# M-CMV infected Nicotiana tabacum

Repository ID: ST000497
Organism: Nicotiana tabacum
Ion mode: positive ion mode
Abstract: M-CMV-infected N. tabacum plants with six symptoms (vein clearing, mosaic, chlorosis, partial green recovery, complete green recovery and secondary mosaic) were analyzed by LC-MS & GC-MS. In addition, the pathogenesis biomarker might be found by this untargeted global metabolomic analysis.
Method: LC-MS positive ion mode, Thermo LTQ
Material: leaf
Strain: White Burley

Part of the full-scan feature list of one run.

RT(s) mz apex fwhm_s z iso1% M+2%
92 321.0 1.3e4 2 - - -
92 367.1 1.2e4 3 - - -
92 365.1 1.2e4 4 - - -
92 479.2 1.2e4 3 - - -
92 166.3 3.7e4 2 - - -
92 297.1 2.8e4 3 - - -
92 86.0 2.3e4 3 - - -
92 368.2 1.8e4 3 1 39 -
92 347.1 1.5e4 3 - - -
92 337.3 1.4e4 1 - - -
93 410.0 5.3e4 3 1 20 -
93 154.1 3.2e4 2 - - -
93 262.3 2.5e4 3 - - -
93 584.1 2.4e4 2 - - -
93 353.3 1.6e4 2 - - -
93 693.5 1.3e4 2 - - -
93 522.1 1.2e4 3 - - -
93 409.1 1.3e4 2 - - -
93 261.0 1.2e4 2 - - -
93 294.5 1.6e4 2 - - -
93 306.3 1.5e4 3 - - -
94 105.2 2.7e4 9 - - -
94 680.2 2.7e4 3 1 35 -
94 224.1 1.7e4 8 - - -
94 552.4 1.7e4 2 - - -
94 314.1 1.4e4 2 - - -
94 300.2 1.2e4 7 - - -
94 446.1 2.3e4 2 1 33 -
94 158.1 1.4e4 12 - - -
95 203.1 2.8e4 20 - - -
95 295.3 2.1e4 5 - - -
95 252.0 1.7e4 2 - - -
95 228.1 1.2e4 6 - - -
95 280.1 4.9e4 22 - - -
95 152.1 3.4e4 8 - - -
95 209.3 2.3e4 8 - - -
95 179.2 1.7e4 9 - - -
95 246.0 1.5e4 8 - - -
95 294.1 1.5e4 2 - - -
95 319.2 1.2e4 2 - - -
